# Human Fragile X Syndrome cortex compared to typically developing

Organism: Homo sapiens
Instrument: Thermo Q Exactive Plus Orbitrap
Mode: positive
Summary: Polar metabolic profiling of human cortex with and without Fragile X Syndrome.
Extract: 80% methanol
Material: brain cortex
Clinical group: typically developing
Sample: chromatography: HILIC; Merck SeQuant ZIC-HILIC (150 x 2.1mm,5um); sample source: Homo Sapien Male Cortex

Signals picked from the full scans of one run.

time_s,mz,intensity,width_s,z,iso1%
670,884.840,1.8e5,29,-,-
670,295.059,1.2e5,18,-,-
670,179.126,8.4e4,67,-,-
670,286.958,7.2e4,67,-,-
670,172.133,4.5e4,12,-,-
672,884.788,2.3e5,13,-,-
672,884.946,1.8e5,18,-,-
672,988.937,1.7e5,20,-,-
672,339.264,7.1e4,56,-,-
672,111.056,5.9e4,54,-,-
673,933.497,1.9e5,22,3,223
673,988.288,1.3e5,18,-,-
673,883.681,8.1e4,20,-,-
675,988.702,4.1e5,25,-,-
675,933.663,4.0e5,18,-,-
675,988.524,3.7e5,18,-,-
675,988.466,3.6e5,25,-,-
675,988.820,3.5e5,16,-,-
675,934.109,1.4e5,20,-,-
675,202.997,1.2e5,19,-,-
675,840.599,1.2e5,16,-,-
675,884.999,1.2e5,28,-,-
675,215.016,7.0e4,15,-,-
675,316.284,6.2e4,66,-,-
675,212.084,6.1e4,19,-,-
675,989.997,5.9e4,15,-,-
675,193.134,5.7e4,60,-,-
675,314.269,4.6e4,44,-,-
675,105.070,4.4e4,20,-,-
675,114.055,4.4e4,13,-,-
676,933.774,4.1e5,25,-,-
676,884.735,3.1e5,12,-,-
676,933.607,3.1e5,23,3,109
676,884.577,2.5e5,23,-,-
676,934.053,1.9e5,35,1,68
676,627.201,1.5e5,20,-,-
676,884.472,1.3e5,20,-,-
676,142.939,1.1e5,18,-,-
676,932.828,1.0e5,15,-,-
676,932.718,1.0e5,13,3,101
676,840.500,9.8e4,10,-,-
676,164.921,7.5e4,20,-,-
676,143.118,6.5e4,22,-,-
676,125.108,5.8e4,60,-,-
676,164.067,4.4e4,13,-,-
678,988.879,3.1e5,25,-,-
678,840.399,1.2e5,18,-,-
678,840.300,7.3e4,16,-,-
678,118.123,6.7e4,63,-,-
678,116.062,4.5e4,26,-,-
679,933.997,2.7e5,20,-,-
679,884.523,1.5e5,26,-,-
679,932.771,9.8e4,20,-,-
679,113.071,4.0e4,7,-,-
681,215.154,5.9e5,13,-,-
681,933.552,2.5e5,20,3,166
681,840.548,1.6e5,10,-,-
681,183.186,1.1e5,19,-,-
681,884.418,1.0e5,16,-,-
681,659.745,8.8e4,16,-,-
681,96.045,6.5e4,70,-,-
681,172.112,5.2e4,9,-,-
682,988.643,4.7e5,19,-,-
682,988.584,4.4e5,25,-,-
682,130.086,1.4e5,31,-,-
682,714.810,1.2e5,19,-,-
682,932.885,6.9e4,23,-,-
683,884.893,1.6e5,12,-,-
683,95.061,1.4e5,69,-,-
683,112.087,1.3e5,34,-,-
683,606.084,1.1e5,18,-,-
683,164.930,5.6e4,9,-,-
683,115.095,4.9e4,34,-,-
685,161.980,7.2e4,66,-,-
688,988.996,1.4e5,35,-,-
688,100.025,8.3e4,69,-,-
691,218.150,4.3e5,22,-,-
691,760.111,2.9e5,20,-,-
691,191.139,2.2e5,16,-,-
692,670.836,6.0e5,6,-,-
692,735.657,4.1e5,17,-,-
692,670.747,3.9e5,16,-,-
692,70.066,3.5e5,26,-,-
692,712.512,2.0e5,10,-,-
692,759.977,1.7e5,17,-,-
694,760.079,4.9e5,9,-,-
694,670.895,4.7e5,17,-,-
694,670.776,4.3e5,13,-,-
694,670.806,4.1e5,7,-,-
694,735.560,3.7e5,17,-,-
694,670.658,2.6e5,26,-,-
694,651.611,2.5e5,10,-,-
694,670.628,2.3e5,12,3,125
694,814.298,2.1e5,13,-,-
694,759.913,1.7e5,15,-,-
694,949.676,1.5e5,12,-,-
695,735.722,4.8e5,6,-,-
695,712.700,4.3e5,9,-,-
695,691.043,3.8e5,17,-,-
695,712.574,3.1e5,16,-,-
